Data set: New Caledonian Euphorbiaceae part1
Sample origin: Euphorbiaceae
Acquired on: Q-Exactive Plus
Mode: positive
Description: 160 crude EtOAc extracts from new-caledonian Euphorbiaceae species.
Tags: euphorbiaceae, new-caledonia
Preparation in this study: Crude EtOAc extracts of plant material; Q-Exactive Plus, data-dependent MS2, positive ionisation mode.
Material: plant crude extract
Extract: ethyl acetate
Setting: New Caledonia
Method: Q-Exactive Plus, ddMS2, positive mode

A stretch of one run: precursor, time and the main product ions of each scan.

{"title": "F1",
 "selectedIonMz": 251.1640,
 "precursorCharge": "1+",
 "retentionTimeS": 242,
 "m_z": [59.050, 64.902, 95.086, 99.044, 105.070, 107.049, 107.086, 131.086, 133.101, 145.101, 147.080, 147.117, 149.096, 167.070, 173.096, 173.132, 187.148, 191.107, 191.143, 192.078, 201.090, 205.159],
 "rel_int": [287, 348, 426, 301, 530, 531, 338, 774, 316, 862, 287, 577, 999, 874, 712, 739, 569, 313, 922, 275, 319, 343]}

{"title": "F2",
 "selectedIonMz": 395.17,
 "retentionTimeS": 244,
 "m_z": [85.065, 98.097, 182.154, 311.117, 395.173],
 "rel_int": [21, 999, 155, 531, 25]}

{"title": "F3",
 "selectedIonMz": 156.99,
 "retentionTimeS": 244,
 "m_z": [53.940, 72.938, 74.938, 78.997, 92.948, 97.008, 106.992, 110.072, 113.964, 114.966, 115.964, 125.002, 126.955, 133.950, 133.974, 144.966],
 "rel_int": [43, 52, 292, 57, 99, 130, 304, 40, 38, 29, 999, 403, 61, 29, 200, 21]}

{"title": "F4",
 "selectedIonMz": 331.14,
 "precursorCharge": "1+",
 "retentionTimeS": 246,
 "m_z": [300.086, 301.090, 315.109, 316.113, 331.137],
 "rel_int": [999, 344, 102, 45, 35]}

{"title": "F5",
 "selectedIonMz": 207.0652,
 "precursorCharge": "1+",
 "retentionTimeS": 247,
 "m_z": [91.054, 105.070, 107.049, 107.086, 115.964, 119.086, 123.081, 133.065, 133.101, 133.975, 147.116, 151.039, 151.075, 174.984, 179.070, 183.931, 184.969, 189.054, 189.163, 190.057, 207.065],
 "rel_int": [7, 7, 6, 5, 155, 8, 7, 9, 7, 37, 6, 26, 9, 10, 11, 7, 82, 178, 6, 8, 999]}

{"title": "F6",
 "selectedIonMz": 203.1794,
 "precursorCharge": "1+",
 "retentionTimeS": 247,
 "m_z": [67.055, 69.070, 81.070, 84.960, 91.054, 93.070, 95.086, 105.070, 107.086, 109.101, 119.086, 121.101, 123.117, 133.101, 135.117, 145.101, 147.117, 161.132, 175.148, 180.984, 188.083, 203.179],
 "rel_int": [50, 53, 193, 94, 48, 135, 470, 192, 276, 292, 198, 235, 76, 286, 25, 29, 499, 194, 75, 28, 46, 999]}

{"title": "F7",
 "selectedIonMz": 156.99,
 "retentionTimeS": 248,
 "m_z": [53.940, 72.938, 74.938, 78.997, 92.948, 97.008, 106.992, 110.072, 113.964, 114.966, 115.964, 116.972, 125.002, 126.955, 133.950, 133.974, 144.966],
 "rel_int": [54, 44, 316, 57, 105, 130, 329, 38, 48, 37, 999, 20, 415, 65, 33, 195, 23]}

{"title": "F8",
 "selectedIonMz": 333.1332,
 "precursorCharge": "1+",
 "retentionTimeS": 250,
 "m_z": [63.907, 79.055, 97.065, 125.060, 131.049, 131.085, 143.049, 159.044, 159.080, 163.075, 171.044, 173.059, 177.054, 181.101, 191.070, 199.039, 199.112, 209.096, 227.106, 231.065, 237.091, 255.101],
 "rel_int": [191, 76, 117, 89, 999, 87, 139, 114, 150, 90, 649, 103, 951, 167, 601, 196, 131, 330, 266, 425, 230, 135]}

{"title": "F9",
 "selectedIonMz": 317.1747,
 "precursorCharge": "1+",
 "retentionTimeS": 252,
 "m_z": [60.045, 69.070, 97.065, 99.081, 109.101, 137.096, 151.075, 151.112, 159.080, 165.054, 165.091, 179.106, 189.090, 191.106, 205.086, 215.106, 231.101, 239.143, 257.153, 267.138, 299.164, 317.174],
 "rel_int": [43, 45, 126, 48, 281, 160, 63, 302, 398, 999, 86, 182, 49, 94, 193, 81, 67, 67, 63, 45, 57, 420]}

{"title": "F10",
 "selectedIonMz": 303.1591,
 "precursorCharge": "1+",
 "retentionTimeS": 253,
 "m_z": [69.070, 135.080, 151.039, 161.096, 173.096, 187.111, 189.091, 199.111, 200.119, 201.091, 201.127, 203.106, 215.107, 215.143, 216.114, 226.893, 227.143, 229.159, 239.142, 243.101, 257.153, 303.159],
 "rel_int": [72, 33, 27, 19, 46, 75, 39, 129, 26, 24, 48, 22, 114, 136, 27, 22, 12, 24, 41, 31, 95, 999]}

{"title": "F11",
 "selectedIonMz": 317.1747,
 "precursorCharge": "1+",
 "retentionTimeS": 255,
 "m_z": [60.045, 95.086, 97.065, 109.101, 133.101, 137.096, 151.112, 159.080, 165.055, 165.091, 171.117, 179.106, 191.106, 199.112, 205.086, 215.106, 231.102, 239.143, 253.195, 267.139, 299.164, 317.174],
 "rel_int": [111, 93, 142, 305, 64, 189, 313, 452, 999, 103, 68, 198, 99, 122, 189, 110, 70, 67, 74, 68, 77, 464]}

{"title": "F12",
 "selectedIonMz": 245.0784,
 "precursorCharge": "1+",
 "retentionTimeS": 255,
 "m_z": [55.018, 69.070, 95.086, 118.968, 143.086, 146.971, 157.101, 167.086, 185.096, 195.080, 196.084, 199.112, 227.106, 245.080],
 "rel_int": [153, 40, 50, 43, 36, 31, 39, 334, 56, 999, 37, 42, 62, 61]}

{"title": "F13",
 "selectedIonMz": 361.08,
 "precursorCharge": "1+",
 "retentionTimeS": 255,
 "m_z": [63.993, 286.042, 299.052, 300.058, 301.064, 302.036, 313.035, 314.037, 315.042, 316.053, 317.056, 327.046, 328.056, 329.031, 329.061, 330.032, 330.064, 331.035, 344.050, 345.056, 346.058, 361.082],
 "rel_int": [23, 55, 20, 81, 50, 47, 27, 148, 43, 44, 22, 38, 60, 23, 556, 184, 131, 60, 131, 999, 279, 242]}

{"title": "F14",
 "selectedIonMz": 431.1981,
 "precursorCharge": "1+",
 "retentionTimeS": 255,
 "m_z": [119.060, 195.092, 220.087, 221.090, 237.113, 313.145, 314.148, 431.198],
 "rel_int": [20, 101, 999, 72, 211, 501, 60, 841]}

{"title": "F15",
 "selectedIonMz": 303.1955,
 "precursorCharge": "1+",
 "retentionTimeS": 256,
 "m_z": [95.086, 121.101, 135.081, 149.060, 149.096, 150.063, 173.096, 175.075, 175.112, 187.112, 189.091, 191.106, 199.112, 200.115, 201.091, 201.127, 213.127, 215.107, 225.128, 267.174, 285.184, 303.195],
 "rel_int": [8, 44, 9, 162, 19, 6, 6, 6, 38, 16, 21, 7, 118, 11, 5, 14, 8, 9, 8, 11, 6, 999]}

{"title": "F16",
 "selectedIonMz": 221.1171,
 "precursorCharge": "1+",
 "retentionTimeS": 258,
 "m_z": [121.065, 161.060, 165.055, 175.112, 176.115, 203.106, 221.117],
 "rel_int": [210, 52, 218, 999, 77, 164, 26]}

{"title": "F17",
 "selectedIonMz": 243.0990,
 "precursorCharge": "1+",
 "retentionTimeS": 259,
 "m_z": [158.060, 188.071, 226.081],
 "rel_int": [29, 999, 159]}

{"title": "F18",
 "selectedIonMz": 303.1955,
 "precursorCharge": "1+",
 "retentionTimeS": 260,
 "m_z": [81.070, 93.070, 95.086, 105.070, 107.086, 109.101, 121.101, 135.116, 147.117, 149.060, 149.096, 175.075, 175.112, 187.112, 189.091, 199.112, 201.127, 213.127, 241.235, 267.174, 303.195],
 "rel_int": [6, 6, 6, 7, 7, 14, 46, 5, 7, 137, 17, 5, 38, 18, 18, 105, 7, 12, 20, 14, 999]}

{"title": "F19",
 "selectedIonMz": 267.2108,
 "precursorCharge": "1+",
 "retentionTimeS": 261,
 "m_z": [69.070, 95.086, 107.086, 109.101, 119.086, 131.085, 145.101, 157.101, 159.117, 169.101, 171.117, 173.133, 183.117, 185.132, 197.132, 199.148, 211.148, 212.155, 225.164, 239.179, 252.187, 267.211],
 "rel_int": [68, 86, 68, 73, 78, 66, 147, 101, 148, 139, 116, 95, 202, 119, 308, 121, 265, 93, 167, 65, 63, 999]}

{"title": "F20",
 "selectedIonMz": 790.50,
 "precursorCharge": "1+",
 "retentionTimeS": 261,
 "m_z": [461.308, 462.314, 508.321, 575.327, 576.356, 604.348, 606.402, 647.384, 648.408, 658.401, 688.433, 689.439, 690.442, 716.431, 717.434, 718.437, 743.483, 761.497, 762.499, 771.483, 772.483, 790.495],
 "rel_int": [49, 67, 35, 67, 70, 50, 54, 62, 60, 37, 70, 543, 211, 110, 999, 455, 38, 371, 174, 151, 87, 563]}

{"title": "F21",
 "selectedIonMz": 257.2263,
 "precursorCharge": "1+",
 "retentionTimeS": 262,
 "m_z": [69.070, 81.070, 93.070, 95.086, 105.070, 107.086, 109.101, 119.086, 121.101, 123.117, 133.101, 135.117, 145.101, 147.117, 149.132, 159.117, 161.132, 173.132, 175.148, 187.148, 201.164, 257.226],
 "rel_int": [435, 866, 513, 642, 417, 623, 347, 468, 644, 270, 384, 382, 272, 297, 242, 331, 302, 470, 240, 350, 313, 999]}

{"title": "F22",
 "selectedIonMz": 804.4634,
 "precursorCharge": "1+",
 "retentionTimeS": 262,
 "m_z": [64.068, 83.035, 148.972, 189.198, 237.083, 288.123, 333.793, 619.326, 662.355, 678.385, 688.421, 704.411, 705.413, 732.405, 733.407, 776.473, 777.478, 786.458, 787.453, 804.464],
 "rel_int": [293, 17, 18, 20, 21, 20, 20, 20, 82, 22, 39, 322, 30, 599, 135, 196, 29, 73, 24, 999]}

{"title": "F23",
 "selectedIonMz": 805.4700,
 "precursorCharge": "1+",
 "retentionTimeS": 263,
 "m_z": [84.896, 170.909, 182.216, 333.313, 497.440, 704.408, 705.407, 732.410, 733.407, 776.463, 777.458, 787.449, 805.466],
 "rel_int": [62, 58, 52, 71, 62, 372, 341, 756, 609, 145, 76, 106, 999]}

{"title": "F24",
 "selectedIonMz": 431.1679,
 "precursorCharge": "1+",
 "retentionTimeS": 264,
 "m_z": [64.007, 64.011, 121.101, 165.090, 167.849, 220.087, 243.099, 313.144, 313.823, 355.150, 369.166, 376.087, 387.176, 431.166],
 "rel_int": [249, 31, 24, 21, 20, 100, 27, 47, 19, 23, 31, 20, 34, 999]}

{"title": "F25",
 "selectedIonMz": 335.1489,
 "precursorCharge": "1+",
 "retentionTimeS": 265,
 "m_z": [63.959, 81.070, 97.065, 127.075, 131.049, 133.065, 145.065, 159.044, 163.075, 171.044, 173.060, 177.054, 187.075, 191.070, 197.059, 205.086, 211.112, 219.065, 229.122, 231.065, 239.106, 271.133],
 "rel_int": [72, 79, 135, 86, 999, 80, 77, 100, 69, 96, 365, 612, 175, 668, 84, 225, 195, 82, 154, 90, 218, 93]}

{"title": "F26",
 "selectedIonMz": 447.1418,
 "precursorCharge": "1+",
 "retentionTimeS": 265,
 "m_z": [63.889, 74.937, 114.092, 165.091, 166.094, 277.103],
 "rel_int": [999, 51, 58, 300, 122, 57]}

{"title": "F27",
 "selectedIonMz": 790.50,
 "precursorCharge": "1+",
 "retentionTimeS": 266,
 "m_z": [119.121, 462.313, 508.319, 576.348, 623.762, 647.379, 648.404, 655.769, 658.395, 660.408, 688.436, 689.343, 689.441, 690.442, 716.425, 717.434, 718.436, 761.496, 762.496, 771.477, 772.488, 790.496],
 "rel_int": [32, 44, 34, 63, 33, 60, 54, 33, 38, 32, 33, 33, 501, 281, 50, 999, 454, 340, 163, 159, 66, 677]}

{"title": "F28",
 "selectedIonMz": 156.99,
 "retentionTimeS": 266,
 "m_z": [53.940, 72.938, 74.938, 78.997, 92.948, 97.008, 106.992, 110.071, 113.964, 114.966, 115.964, 116.972, 125.003, 126.955, 133.950, 133.975],
 "rel_int": [42, 41, 319, 60, 104, 130, 323, 45, 47, 32, 999, 26, 415, 56, 29, 197]}

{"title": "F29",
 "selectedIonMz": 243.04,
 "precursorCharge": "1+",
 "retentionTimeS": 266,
 "m_z": [64.885, 69.070, 83.086, 137.060, 161.059, 162.067, 173.036, 173.096, 187.111, 197.036, 198.040, 215.047, 225.031, 226.035, 226.080, 243.042],
 "rel_int": [40, 23, 33, 162, 54, 164, 37, 46, 49, 911, 42, 225, 999, 43, 44, 172]}

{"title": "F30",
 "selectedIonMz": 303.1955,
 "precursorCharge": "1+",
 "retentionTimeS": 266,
 "m_z": [95.086, 109.101, 121.101, 149.059, 150.063, 173.096, 175.075, 175.111, 187.111, 189.091, 191.106, 199.111, 200.115, 201.091, 201.127, 213.127, 225.126, 226.894, 267.174, 269.153, 285.185, 303.195],
 "rel_int": [7, 8, 25, 183, 9, 6, 15, 14, 10, 6, 9, 135, 7, 6, 14, 9, 8, 6, 17, 6, 7, 999]}

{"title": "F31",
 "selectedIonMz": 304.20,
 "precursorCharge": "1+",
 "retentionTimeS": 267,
 "m_z": [95.086, 99.081, 109.101, 121.101, 135.081, 149.060, 150.063, 173.097, 175.075, 175.112, 177.091, 187.112, 191.106, 199.112, 200.115, 201.127, 213.127, 225.127, 267.174, 268.177, 285.184, 304.199],
 "rel_int": [25, 16, 22, 76, 15, 654, 90, 15, 54, 37, 14, 31, 30, 423, 88, 37, 35, 23, 58, 24, 22, 999]}

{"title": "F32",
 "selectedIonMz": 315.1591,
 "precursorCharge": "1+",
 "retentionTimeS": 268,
 "m_z": [60.045, 95.086, 121.101, 133.101, 135.117, 145.102, 149.060, 151.076, 157.101, 161.060, 165.091, 175.075, 189.091, 190.098, 227.144, 269.155, 269.190, 285.112, 297.185, 300.135, 301.139, 315.159],
 "rel_int": [22, 24, 24, 17, 16, 16, 182, 18, 18, 16, 63, 24, 19, 41, 20, 16, 49, 317, 54, 545, 44, 999]}

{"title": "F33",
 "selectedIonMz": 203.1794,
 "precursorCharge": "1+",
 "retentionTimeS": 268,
 "m_z": [67.055, 69.070, 81.070, 83.086, 84.960, 91.055, 93.070, 95.086, 105.070, 107.086, 109.101, 119.086, 121.101, 123.117, 133.101, 135.117, 147.117, 148.120, 161.132, 175.112, 175.148, 203.179],
 "rel_int": [127, 140, 304, 53, 210, 106, 119, 470, 562, 223, 517, 517, 207, 153, 571, 44, 914, 50, 419, 160, 103, 999]}

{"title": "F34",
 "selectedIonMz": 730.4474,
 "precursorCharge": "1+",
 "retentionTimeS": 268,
 "m_z": [203.874, 253.777, 403.266, 470.269, 516.279, 517.308, 545.308, 547.358, 588.333, 589.367, 612.384, 630.396, 631.396, 658.389, 659.392, 702.453, 712.432, 730.447],
 "rel_int": [28, 25, 35, 34, 39, 61, 31, 29, 127, 32, 38, 558, 56, 911, 91, 316, 132, 999]}

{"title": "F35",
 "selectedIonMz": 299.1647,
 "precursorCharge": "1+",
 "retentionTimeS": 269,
 "m_z": [215.106, 216.109, 239.106, 253.122, 253.159, 266.130, 281.153, 282.157, 299.163],
 "rel_int": [999, 62, 26, 30, 38, 236, 489, 47, 47]}

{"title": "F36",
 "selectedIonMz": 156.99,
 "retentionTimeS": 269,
 "m_z": [53.940, 72.938, 74.938, 78.998, 92.948, 97.008, 106.992, 110.072, 113.964, 114.967, 115.964, 116.973, 125.003, 126.955, 133.950, 133.975],
 "rel_int": [36, 32, 312, 51, 109, 97, 263, 32, 38, 27, 999, 28, 327, 48, 29, 209]}

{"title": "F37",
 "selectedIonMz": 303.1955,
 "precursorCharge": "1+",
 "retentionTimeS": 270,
 "m_z": [121.101, 149.059, 175.075, 175.111, 187.111, 191.106, 199.111, 200.114, 201.127, 225.126, 267.173, 303.195],
 "rel_int": [15, 184, 14, 14, 7, 5, 121, 6, 13, 5, 19, 999]}

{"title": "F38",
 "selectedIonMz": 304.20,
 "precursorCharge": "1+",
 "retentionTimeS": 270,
 "m_z": [81.070, 95.086, 109.101, 121.101, 135.080, 149.059, 150.063, 173.096, 175.075, 175.111, 187.111, 191.106, 199.111, 200.114, 201.127, 208.883, 213.127, 225.127, 227.143, 267.174, 285.184, 304.198],
 "rel_int": [17, 24, 23, 79, 22, 644, 100, 17, 62, 35, 49, 32, 422, 87, 33, 19, 36, 29, 17, 63, 23, 999]}

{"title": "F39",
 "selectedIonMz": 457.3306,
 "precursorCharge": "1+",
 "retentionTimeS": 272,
 "m_z": [57.070, 67.055, 69.070, 81.070, 83.086, 95.086, 107.086, 109.101, 121.101, 123.117, 133.101, 135.116, 137.132, 138.136, 149.132, 171.116, 173.132, 185.132, 213.127, 215.143, 225.163, 243.174],
 "rel_int": [98, 111, 106, 679, 83, 999, 84, 406, 111, 436, 55, 84, 929, 75, 90, 73, 55, 62, 106, 107, 71, 50]}

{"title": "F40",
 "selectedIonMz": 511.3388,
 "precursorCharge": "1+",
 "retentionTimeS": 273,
 "m_z": [63.985, 80.076, 114.093, 142.985, 164.019, 375.942, 467.350, 468.352, 511.339],
 "rel_int": [118, 7, 11, 8, 8, 8, 148, 19, 999]}

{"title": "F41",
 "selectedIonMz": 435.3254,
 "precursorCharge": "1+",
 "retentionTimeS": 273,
 "m_z": [81.070, 95.086, 107.086, 109.101, 119.085, 121.101, 133.101, 135.117, 145.101, 147.117, 159.116, 161.133, 173.132, 175.148, 187.148, 189.163, 199.148, 201.163, 213.163, 215.179, 389.320, 435.324],
 "rel_int": [496, 891, 805, 663, 823, 583, 641, 349, 587, 405, 842, 351, 623, 677, 631, 536, 530, 999, 568, 382, 644, 741]}

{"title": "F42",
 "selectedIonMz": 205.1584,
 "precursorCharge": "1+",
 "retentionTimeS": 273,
 "m_z": [69.070, 81.070, 83.050, 93.070, 95.086, 105.070, 107.086, 109.101, 113.964, 119.086, 121.101, 123.117, 131.085, 133.101, 135.117, 145.101, 147.117, 159.117, 173.133, 175.148, 187.148, 205.158],
 "rel_int": [146, 622, 285, 163, 439, 566, 300, 160, 417, 358, 342, 879, 412, 306, 154, 946, 276, 200, 350, 999, 475, 724]}

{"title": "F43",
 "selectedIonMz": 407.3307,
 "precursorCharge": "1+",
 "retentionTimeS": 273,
 "m_z": [81.070, 93.070, 95.086, 105.070, 107.086, 109.101, 119.085, 121.101, 133.101, 145.101, 147.116, 149.132, 159.117, 173.132, 175.148, 187.148, 189.163, 199.148, 201.163, 213.163, 215.179, 407.330],
 "rel_int": [286, 233, 521, 253, 482, 371, 448, 366, 348, 379, 199, 250, 285, 373, 240, 999, 252, 204, 296, 430, 309, 224]}

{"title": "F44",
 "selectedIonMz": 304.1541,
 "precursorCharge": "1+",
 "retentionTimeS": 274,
 "m_z": [149.060, 190.086, 199.111, 216.065, 217.073, 218.081, 248.091, 249.095, 304.154],
 "rel_int": [39, 21, 24, 43, 117, 34, 999, 62, 45]}

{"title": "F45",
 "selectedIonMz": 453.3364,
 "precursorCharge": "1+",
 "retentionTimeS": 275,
 "m_z": [81.070, 95.086, 105.070, 107.086, 109.101, 119.086, 121.101, 123.117, 133.101, 135.117, 145.101, 147.117, 159.116, 161.132, 173.132, 175.148, 187.148, 189.164, 201.164, 203.180, 215.179, 219.174],
 "rel_int": [490, 983, 404, 726, 481, 598, 776, 360, 594, 392, 613, 395, 717, 460, 420, 444, 693, 907, 999, 374, 648, 355]}

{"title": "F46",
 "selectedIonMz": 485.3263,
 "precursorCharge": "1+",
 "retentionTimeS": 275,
 "m_z": [81.070, 95.086, 107.086, 109.101, 119.086, 121.101, 123.117, 133.101, 135.117, 151.111, 161.132, 193.122, 227.180, 273.184, 299.201, 313.216, 327.231, 403.300, 421.307, 449.303, 467.315, 468.318],
 "rel_int": [206, 387, 209, 229, 138, 156, 153, 76, 168, 169, 73, 119, 117, 65, 324, 75, 80, 66, 139, 137, 999, 241]}

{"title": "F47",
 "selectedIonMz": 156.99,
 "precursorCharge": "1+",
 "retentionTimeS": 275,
 "m_z": [53.940, 64.094, 72.938, 74.938, 78.997, 92.948, 97.008, 106.992, 110.072, 113.964, 114.966, 115.964, 116.972, 125.003, 126.955, 133.951, 133.975],
 "rel_int": [23, 31, 33, 306, 46, 105, 94, 242, 35, 31, 29, 999, 24, 330, 36, 23, 203]}

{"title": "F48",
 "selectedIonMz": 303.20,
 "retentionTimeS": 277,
 "m_z": [149.059, 199.111, 216.065, 217.073, 218.081, 248.091],
 "rel_int": [32, 30, 44, 109, 34, 999]}

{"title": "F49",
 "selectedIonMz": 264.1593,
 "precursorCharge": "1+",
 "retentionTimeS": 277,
 "m_z": [57.071, 64.085, 93.034, 95.049, 111.044, 123.044, 124.047, 149.023, 166.050, 167.053, 264.159],
 "rel_int": [158, 69, 61, 229, 100, 979, 40, 238, 999, 43, 158]}

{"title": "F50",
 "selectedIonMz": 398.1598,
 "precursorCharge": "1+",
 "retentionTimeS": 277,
 "m_z": [57.070, 81.070, 93.070, 95.086, 105.070, 109.101, 121.101, 127.039, 141.054, 147.116, 165.091, 183.101, 216.065, 217.068, 228.065, 268.096, 269.100, 380.148],
 "rel_int": [31, 28, 36, 29, 33, 29, 33, 36, 100, 39, 172, 105, 999, 57, 37, 495, 52, 273]}

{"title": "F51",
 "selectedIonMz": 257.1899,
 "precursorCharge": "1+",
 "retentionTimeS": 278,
 "m_z": [55.055, 57.070, 69.070, 83.086, 95.086, 97.101, 121.065, 123.117, 135.080, 145.101, 147.080, 149.096, 159.080, 161.096, 173.096, 174.099, 175.111, 187.112, 201.127, 215.142, 240.097, 257.189],
 "rel_int": [147, 67, 220, 161, 26, 149, 341, 50, 76, 28, 301, 48, 264, 626, 999, 68, 221, 472, 291, 76, 53, 178]}

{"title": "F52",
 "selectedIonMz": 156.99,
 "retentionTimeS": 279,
 "m_z": [53.940, 72.938, 74.938, 78.997, 92.948, 97.008, 106.992, 110.072, 113.964, 114.966, 115.964, 116.973, 125.002, 126.955, 133.974],
 "rel_int": [27, 34, 318, 44, 109, 100, 220, 31, 30, 27, 999, 20, 321, 35, 217]}

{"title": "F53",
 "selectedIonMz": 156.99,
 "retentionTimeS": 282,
 "m_z": [53.940, 72.938, 74.938, 78.997, 92.948, 97.008, 106.992, 110.072, 113.964, 115.964, 116.973, 125.003, 126.956, 133.975],
 "rel_int": [25, 27, 314, 42, 102, 100, 235, 30, 32, 999, 20, 293, 36, 201]}

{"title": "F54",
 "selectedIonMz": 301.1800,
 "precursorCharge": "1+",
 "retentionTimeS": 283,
 "m_z": [83.050, 95.086, 97.065, 109.101, 119.086, 121.101, 133.101, 137.096, 149.060, 149.096, 150.063, 175.112, 189.091, 199.112, 200.116, 203.107, 213.128, 215.107, 227.143, 241.159, 241.195, 301.180],
 "rel_int": [19, 23, 39, 34, 20, 17, 20, 23, 134, 20, 18, 86, 46, 86, 21, 19, 20, 48, 24, 19, 21, 999]}

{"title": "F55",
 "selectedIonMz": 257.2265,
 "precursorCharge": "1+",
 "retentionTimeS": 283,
 "m_z": [67.055, 69.070, 81.070, 91.055, 93.070, 95.086, 105.070, 107.086, 109.101, 119.086, 121.101, 133.101, 135.117, 145.101, 147.117, 149.133, 159.117, 161.132, 173.132, 187.148, 201.164, 257.226],
 "rel_int": [87, 71, 999, 52, 468, 128, 135, 173, 97, 147, 107, 92, 69, 71, 80, 50, 60, 232, 175, 112, 51, 189]}

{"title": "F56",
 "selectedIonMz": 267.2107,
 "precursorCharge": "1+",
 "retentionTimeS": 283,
 "m_z": [81.070, 93.070, 95.086, 107.086, 109.101, 119.086, 131.086, 133.101, 145.101, 157.101, 159.117, 169.101, 171.117, 173.132, 183.117, 185.132, 187.148, 197.132, 211.148, 212.156, 225.164, 267.211],
 "rel_int": [87, 89, 124, 118, 94, 163, 145, 90, 168, 117, 187, 143, 129, 124, 212, 108, 111, 336, 285, 150, 150, 999]}

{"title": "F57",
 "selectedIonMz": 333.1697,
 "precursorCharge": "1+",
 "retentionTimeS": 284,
 "m_z": [59.050, 97.065, 99.081, 203.070, 207.065, 217.086, 219.101, 221.081, 231.102, 233.081, 234.089, 235.096, 247.096, 273.116, 273.147, 275.127, 283.132, 287.164, 297.149, 300.135, 315.159, 333.169],
 "rel_int": [47, 69, 179, 31, 65, 48, 49, 289, 48, 64, 37, 60, 167, 27, 37, 77, 46, 39, 36, 37, 104, 999]}

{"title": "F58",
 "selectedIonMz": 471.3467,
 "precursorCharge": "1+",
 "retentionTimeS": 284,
 "m_z": [67.055, 81.070, 95.086, 107.086, 109.101, 119.086, 121.101, 123.117, 133.101, 135.117, 137.133, 149.132, 159.117, 161.132, 175.148, 299.200, 300.204, 313.216, 327.231, 435.326, 453.336, 454.341],
 "rel_int": [120, 297, 406, 233, 919, 160, 238, 216, 185, 159, 166, 123, 124, 189, 126, 831, 126, 224, 183, 203, 999, 203]}

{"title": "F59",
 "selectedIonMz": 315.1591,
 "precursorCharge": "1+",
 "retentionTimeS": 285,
 "m_z": [60.045, 95.086, 133.101, 179.071, 181.049, 207.065, 221.081, 231.102, 233.081, 241.086, 245.081, 247.096, 259.096, 272.104, 273.112, 273.148, 283.133, 286.120, 287.164, 297.149, 300.136, 315.159],
 "rel_int": [268, 199, 88, 73, 76, 472, 999, 92, 168, 79, 190, 136, 105, 72, 260, 131, 76, 109, 97, 65, 117, 331]}

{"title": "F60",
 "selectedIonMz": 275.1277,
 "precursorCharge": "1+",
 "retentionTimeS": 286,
 "m_z": [55.055, 95.086, 119.085, 121.102, 133.101, 147.116, 159.116, 173.132, 197.095, 201.091, 207.064, 215.106, 221.080, 225.091, 229.195, 233.081, 233.117, 242.094, 243.101, 257.117, 260.104, 275.126],
 "rel_int": [32, 32, 34, 53, 33, 38, 32, 36, 43, 68, 42, 71, 34, 190, 114, 118, 77, 53, 64, 181, 77, 999]}

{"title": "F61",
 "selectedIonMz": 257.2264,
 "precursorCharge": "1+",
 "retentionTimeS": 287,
 "m_z": [67.055, 69.070, 81.070, 93.070, 95.086, 105.070, 107.086, 109.101, 119.086, 121.101, 123.117, 131.086, 133.101, 135.116, 145.101, 147.117, 161.132, 173.132, 175.148, 187.148, 240.096, 257.226],
 "rel_int": [114, 85, 999, 499, 173, 145, 260, 140, 164, 147, 100, 94, 102, 70, 75, 94, 263, 206, 74, 121, 288, 261]}

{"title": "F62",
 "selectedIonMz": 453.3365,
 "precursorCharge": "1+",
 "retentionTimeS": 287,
 "m_z": [69.070, 81.070, 95.086, 107.086, 109.101, 119.086, 121.101, 123.117, 133.101, 135.117, 147.117, 149.132, 159.117, 161.132, 173.132, 175.148, 187.148, 189.164, 201.163, 207.139, 229.195, 407.336],
 "rel_int": [80, 193, 404, 254, 189, 250, 377, 139, 231, 245, 164, 142, 255, 999, 215, 242, 159, 162, 223, 295, 167, 108]}

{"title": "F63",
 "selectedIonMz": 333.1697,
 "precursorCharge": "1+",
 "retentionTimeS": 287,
 "m_z": [59.050, 97.065, 99.081, 203.070, 207.065, 217.085, 219.101, 221.080, 231.102, 233.081, 234.088, 235.096, 247.096, 259.096, 273.112, 273.148, 275.128, 283.131, 287.163, 297.147, 315.159, 333.169],
 "rel_int": [61, 59, 191, 35, 76, 54, 44, 313, 49, 77, 33, 58, 171, 35, 38, 35, 66, 50, 36, 34, 85, 999]}
